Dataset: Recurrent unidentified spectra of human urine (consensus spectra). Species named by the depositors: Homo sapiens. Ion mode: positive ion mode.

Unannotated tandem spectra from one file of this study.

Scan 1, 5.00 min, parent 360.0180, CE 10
below 4% | 298.0364
4-15% | 299.9853	336.9663	354.9772
15-50% | 317.9959
above 50% of base peak | 336.0065	360.0176

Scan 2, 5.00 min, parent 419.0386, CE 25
4-15% | 149.0236	200.0007	261.0170
above 50% of base peak | 243.0063

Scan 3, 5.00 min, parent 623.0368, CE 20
4-15% | 362.0049	366.0489
above 50% of base peak | 367.0470

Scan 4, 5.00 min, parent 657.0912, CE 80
4-15% | 56.9649	84.9599	97.9915	126.9703	128.9860	144.9810	162.9914	181.0050	181.9885	199.0154	199.9993	205.0044	238.0386	256.0491	259.0362
15-50% | 116.0020	134.0126	179.9969	198.0074
above 50% of base peak | 223.0152	241.0258

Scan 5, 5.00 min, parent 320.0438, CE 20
4-15% | 181.0724	255.0406	274.0111	279.0173	292.0221	297.0624	315.0378
above 50% of base peak | 297.0273

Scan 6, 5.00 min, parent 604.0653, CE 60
4-15% | 116.9859	144.9808	152.0231	162.9914	164.0707	167.0018	193.0385	205.0050	221.0336	242.0337	259.0366	266.0335	280.0496	317.9955	320.0808
15-50% | 56.9650	97.9915	116.0020	134.0126	139.0067	206.0125	223.0153	224.0230	256.0493
above 50% of base peak | 157.0173	175.0279	185.0122	203.0228	238.0388	241.0258

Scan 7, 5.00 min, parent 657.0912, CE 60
4-15% | 97.9915	126.9704	128.9860	162.9916	205.0048	224.0231	259.0363	266.0336	280.0494	301.0258	308.0440	317.9956
15-50% | 116.0020	134.0127	144.9810	206.0126	256.0494
above 50% of base peak | 223.0153	238.0389	241.0258

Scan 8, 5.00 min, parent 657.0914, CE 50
4-15% | 97.9914	128.9862	134.0126	138.0551	144.9810	162.9916	164.0707	205.0047	242.0338	254.0334	259.0367	266.0340	292.0494	299.9854	301.0260	319.0365	336.0064
15-50% | 116.0022	206.0126	223.0154	224.0231	256.0494	280.0493	308.0444	317.9957	386.0791
above 50% of base peak | 238.0389	241.0260

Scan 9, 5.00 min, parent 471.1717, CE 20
4-15% | 196.0097	254.0111	295.1483	321.0294	368.0659
above 50% of base peak | 114.0663

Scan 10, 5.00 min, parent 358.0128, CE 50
4-15% | 56.9641	172.9422	256.0437
15-50% | 237.0292	273.0504
above 50% of base peak | 255.0398

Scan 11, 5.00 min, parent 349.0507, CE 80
4-15% | 63.9422	80.9451	98.9557	104.9922	115.9820	130.9818	140.9661	140.9897	141.9738	141.9979	153.9975	158.9769	158.9880	166.9816	178.9928	181.0085	235.0306
15-50% | 206.0040	208.0196	279.0203
above 50% of base peak | 56.9649	62.9818	116.9663	139.9822

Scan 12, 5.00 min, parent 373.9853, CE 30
4-15% | 254.0048	270.0037	272.0153
above 50% of base peak | 253.0018	271.0124

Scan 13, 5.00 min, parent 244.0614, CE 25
below 4% | 70.0642	84.0435	85.0275	98.0340	100.0235	100.0383	114.9708	131.0485	148.9764	149.0592	157.0288	180.0643	181.0725	181.0830	197.1280	200.0787	214.1223	226.1078	227.0609	242.1176
4-15% | 84.0799	86.0955	151.0861	156.0448	170.0555	179.9807	181.0966	185.0239	197.9915	199.0753	202.0505	220.9059	225.1235	228.1018
15-50% | 152.0313
above 50% of base peak | 244.0614

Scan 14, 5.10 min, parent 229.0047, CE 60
4-15% | 56.9650	80.9452	91.0542	95.0492	98.9558	115.9823	117.0573	131.0603	140.9774
15-50% | 70.0653
above 50% of base peak | 116.9663	158.9881

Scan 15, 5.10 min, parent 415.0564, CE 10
below 4% | 51.9060	62.9530	66.9929	72.8985	88.0035	89.9014	94.0570	97.0620	102.0140	102.9401	189.7952	217.1448	226.9154	239.0904	239.1021	256.9956	341.0191	349.0846	380.4160
4-15% | 239.0774	379.0969
above 50% of base peak | 415.0558

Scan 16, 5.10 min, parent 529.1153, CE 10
4-15% | 349.0029	349.0782	353.0840	361.0068
above 50% of base peak | 349.0503

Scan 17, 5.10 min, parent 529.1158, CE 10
4-15% | 349.0041	353.0843
above 50% of base peak | 349.0505

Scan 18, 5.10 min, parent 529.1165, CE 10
4-15% | 181.0718	349.0045	349.0805	353.0848	361.0067
above 50% of base peak | 349.0512

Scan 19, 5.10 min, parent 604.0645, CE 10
below 4% | 64.9434	113.9637	164.9523	181.0737	204.0654	208.1243	268.2463	469.3982	546.3680
4-15% | 67.9050	101.9276	129.8649	136.9258	140.8482	140.9051	210.9625	306.0017	437.1585	443.0683	446.0438	472.2955	524.1107	561.9699	577.7482
15-50% | 423.0637
above 50% of base peak | 428.0320	604.0645

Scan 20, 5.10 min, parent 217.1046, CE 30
below 4% | 55.9335	56.9639	67.0533	69.0324	70.0643	70.9648	72.0799	83.0483	84.0435	84.0799	88.9754	91.0534	93.0691	97.0641	100.0750	104.9864	111.0433	112.0751	121.0641	125.0590	130.0493	132.9816	135.0435	135.0799	135.9447	170.0742	170.1535	176.9716	181.0719	194.9244	194.9823	200.0705	201.0783	212.0344
4-15% | 114.9710
above 50% of base peak | 217.1048

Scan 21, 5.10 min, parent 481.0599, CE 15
4-15% | 299.9854	318.9988	336.0066	401.1024
above 50% of base peak | 317.9961	481.0595

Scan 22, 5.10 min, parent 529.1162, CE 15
4-15% | 181.0718	349.0037	353.0835	367.0921
15-50% | 349.0804	361.0073
above 50% of base peak | 349.0511

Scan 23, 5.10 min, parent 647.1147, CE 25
4-15% | 151.0373	167.0027	181.0722	185.0119	203.0229	239.0231	257.0333	263.0227	271.0132	273.0284	275.0081	281.0334	287.0442	292.9722	293.0635	294.0687	323.0433	325.0240	377.1428	387.0620	399.0850	423.0805	429.0345	453.0707	471.0842	478.0426
15-50% | 227.0232	245.0337	255.0182	361.0446	405.0722
above 50% of base peak | 283.0130	295.0495	301.0237	313.0602	343.0345

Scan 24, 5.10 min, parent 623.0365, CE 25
4-15% | 362.0058	366.0490
above 50% of base peak | 367.0470

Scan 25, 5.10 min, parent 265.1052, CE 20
below 4% | 84.9599	117.9581	135.0569	144.9921	162.9912	186.0918	193.0737	195.1178	200.9862	219.0900	221.0088	222.0075	223.1122	224.0009	227.9570	242.9813	243.0190	245.9675	247.2413
4-15% | 224.0233	250.9727	255.0406
15-50% | 242.0343	260.0447
above 50% of base peak | 265.1053

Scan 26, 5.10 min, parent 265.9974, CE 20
4-15% | 224.9698	225.0078	260.9912
15-50% | 186.0918	227.9568	242.9804	243.0181	245.9673	261.0286
above 50% of base peak | 250.9728

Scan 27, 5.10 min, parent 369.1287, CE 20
4-15% | 192.0657	193.0473	193.0693	237.1239	243.0172	248.9961	266.0339	304.9647	327.0787	352.1621
15-50% | 322.9744
above 50% of base peak | 175.0867	193.0973	369.1298

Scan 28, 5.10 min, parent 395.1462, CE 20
4-15% | 202.1189	219.0495	219.0824	335.0081	336.0056	349.0820	354.0157	367.0928
15-50% | 395.1463
above 50% of base peak | 70.0654

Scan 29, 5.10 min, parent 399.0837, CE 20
below 4% | 109.0554	111.0439	129.0543	155.0809	178.2271	181.0712	182.9039	192.0900	192.1310	202.1572	229.1177	237.0290	258.2194	259.0152	269.9568	270.1444	319.1271	351.6563	363.0021	374.0873	381.0080	391.0283
4-15% | 223.0590	223.0939	273.0502
15-50% | 255.0398
above 50% of base peak | 399.0833

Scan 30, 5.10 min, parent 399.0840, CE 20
below 4% | 114.0661	229.1186	374.0876
4-15% | 181.0717	255.0401	297.0505	317.9959	336.0060
15-50% | 223.0601	223.0944
above 50% of base peak | 273.0507	399.0836
